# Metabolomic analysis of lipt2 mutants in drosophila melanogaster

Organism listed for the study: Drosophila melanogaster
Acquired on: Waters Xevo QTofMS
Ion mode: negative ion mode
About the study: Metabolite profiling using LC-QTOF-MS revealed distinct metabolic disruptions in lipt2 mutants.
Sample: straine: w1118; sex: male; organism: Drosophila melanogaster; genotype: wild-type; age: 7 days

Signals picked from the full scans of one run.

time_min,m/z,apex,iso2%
10.17,200.098,1.7e1,-
10.17,137.036,3.0e0,-
10.18,119.037,2.1e1,-
10.18,202.992,1.5e1,-
10.18,426.025,1.0e1,-
10.19,142.019,2.0e1,-
10.19,101.059,9.1e0,-
10.19,60.022,8.0e0,-
10.19,115.003,4.1e0,-
10.22,108.904,2.5e1,-
10.22,210.968,2.0e0,-
10.22,133.952,2.0e0,-
10.23,155.069,1.0e1,-
10.23,254.968,8.1e0,-
10.23,131.075,8.1e0,-
10.23,118.974,7.1e0,-
10.24,157.991,2.9e1,-
10.24,116.972,2.3e1,-
10.24,187.064,1.3e1,-
10.24,418.975,3.0e0,-
10.24,160.704,2.0e0,-
10.25,87.010,1.4e1,-
10.25,114.057,3.0e0,-
10.26,136.896,6.9e0,-
10.28,120.926,1.1e1,-
10.30,118.929,2.4e1,-
10.30,144.977,1.4e1,-
10.30,173.085,9.1e0,-
10.32,99.045,8.1e0,-
10.32,184.061,7.1e0,-
10.33,117.023,5.1e0,-
10.34,157.996,2.2e1,-
10.34,94.928,9.1e0,-
10.34,91.006,4.4e0,-
10.36,352.950,1.0e1,-
10.36,104.952,7.1e0,-
10.36,232.980,2.0e0,-
10.37,204.082,3.0e0,-
10.38,110.895,1.4e1,-
10.38,238.991,9.1e0,-
10.38,199.806,6.1e0,-
10.39,89.024,2.1e1,-
10.39,105.021,5.1e0,-
10.39,96.050,2.0e0,-
10.39,156.101,2.0e0,-
10.40,131.943,5.1e0,-
10.40,101.059,3.1e0,-
10.41,200.097,1.4e1,-
10.43,191.089,6.1e0,-
10.43,143.984,4.1e0,-
10.44,60.016,5.1e0,-
10.45,217.050,2.5e1,-
10.45,121.030,2.3e1,-
10.45,134.943,2.1e1,-
10.46,119.036,2.3e1,-
10.47,108.903,2.5e1,-
10.47,118.930,2.5e1,-
10.48,129.020,4.1e0,-
10.50,60.020,6.1e0,-
10.50,90.028,3.0e0,-
10.51,115.042,5.1e0,-
10.52,143.031,2.3e1,-
10.52,195.811,9.1e0,-
10.53,200.101,2.1e1,-
10.53,125.043,9.9e0,-
10.54,117.016,5.1e0,-
10.54,341.113,3.0e0,-
10.55,142.018,1.3e1,-
10.57,121.034,1.6e1,-
10.57,143.980,1.0e1,-
10.57,138.022,5.1e0,-
10.57,107.015,2.0e0,-
10.58,61.018,3.0e0,-
10.58,143.266,2.0e0,-
10.59,110.901,2.4e1,-
10.59,129.087,5.1e0,-
10.60,112.986,2.7e1,-
10.60,200.096,1.7e1,-
10.60,120.034,3.0e0,-
10.61,108.906,2.4e1,-
10.61,280.134,1.6e1,-
10.61,102.957,1.4e1,-
10.61,143.035,9.8e0,-
10.61,120.925,9.1e0,-
10.61,74.944,7.1e0,-
10.62,157.997,3.1e1,-
10.62,143.198,2.0e0,-
10.64,91.003,4.1e0,-
10.65,132.945,2.9e1,-
10.66,181.069,2.8e1,-
10.66,115.041,6.1e0,-
10.67,120.929,7.3e0,-
10.68,169.050,9.1e0,-
10.68,191.095,8.1e0,-
10.68,131.071,7.1e0,-
10.68,184.060,5.1e0,-
10.69,92.929,1.2e1,-
10.69,223.022,6.1e0,-
10.69,73.025,3.1e0,-
10.69,184.831,3.0e0,-
10.71,238.999,1.1e1,-
10.73,116.973,2.4e1,-
10.74,100.934,1.5e1,-
10.74,227.076,3.0e0,-
10.74,205.843,3.0e0,-
10.76,130.948,2.4e1,-
10.76,114.018,3.0e0,-
10.78,134.945,1.5e1,-
10.78,202.096,1.3e1,-
10.79,406.918,2.0e0,-
10.81,157.994,2.5e1,-
10.81,108.901,2.4e1,-
10.81,99.048,4.1e0,-
10.81,61.023,2.0e0,-
10.82,112.043,2.0e0,-
10.83,312.927,2.0e0,-
10.85,143.031,1.3e1,-
10.86,110.899,1.9e1,-
10.86,142.015,1.7e1,-
10.86,91.004,5.1e0,-
10.86,173.072,5.1e0,-
10.87,118.970,1.0e1,-
10.88,60.076,2.0e0,-
10.89,104.951,5.1e0,-
10.89,179.050,3.0e0,-
10.90,118.931,2.4e1,-
10.90,142.018,2.1e1,-
10.90,120.928,9.1e0,-
10.90,60.021,9.1e0,-
10.92,87.047,7.1e0,-
10.92,223.016,7.1e0,-
10.92,182.076,5.1e0,-
10.92,136.059,2.0e0,-
10.93,132.946,2.8e1,-
10.93,173.080,2.3e1,-
10.93,118.974,5.1e0,-
10.94,144.971,1.4e1,-
10.94,191.090,8.1e0,-
10.94,99.044,7.0e0,-
10.95,138.017,7.1e0,-
10.95,114.052,4.1e0,-
10.96,134.943,1.2e1,-
10.96,336.959,9.6e0,-
10.96,268.119,7.1e0,-
10.96,94.928,6.1e0,-
10.97,205.842,3.0e0,-
10.99,112.897,9.1e0,-
10.99,104.957,5.1e0,-
11.00,118.933,2.1e1,-
11.00,169.050,1.1e1,-
11.00,87.047,7.1e0,-
11.00,129.011,6.1e0,-
11.01,217.006,2.6e1,-
11.02,197.811,1.4e1,-
11.02,136.895,3.0e0,-
11.03,131.944,8.5e0,-
11.03,96.958,5.0e0,-
11.04,114.057,6.1e0,-
11.04,85.028,4.1e0,-
11.04,101.940,3.0e0,-
11.06,128.003,9.1e0,-
11.06,223.019,5.8e0,-
11.07,157.996,2.9e1,-
11.07,336.969,8.9e0,-
11.07,87.009,8.1e0,-
11.07,94.925,6.7e0,-
11.08,105.023,5.1e0,-
11.08,73.030,4.1e0,-
11.09,85.033,2.0e0,-
11.11,281.131,1.6e1,-
11.11,143.029,1.3e1,-
11.13,116.974,2.4e1,-
11.13,144.978,1.1e1,-
11.13,201.024,3.0e0,-
11.15,119.034,2.4e1,-
11.15,154.084,1.0e1,-
11.16,165.021,2.0e1,-
11.16,157.049,1.6e1,-
11.16,113.065,6.1e0,-
11.17,156.079,2.4e1,-
11.17,172.095,9.1e0,-
11.17,103.038,4.1e0,-
11.19,116.971,2.0e1,-
11.20,224.970,3.0e0,-
11.21,144.066,2.3e1,-
11.21,142.448,3.0e0,-
11.22,108.903,2.4e1,-
11.22,217.006,2.3e1,-
11.22,162.984,1.7e1,-
11.22,219.044,1.3e1,-
11.22,128.004,6.5e0,-
11.22,112.037,3.0e0,-
11.23,132.944,2.6e1,-
11.24,143.031,1.8e1,-
11.24,144.971,1.5e1,-
11.24,306.981,4.1e0,-
11.24,103.033,3.0e0,-
11.24,193.817,2.0e0,-
11.26,142.019,2.3e1,-
11.26,134.940,1.3e1,-
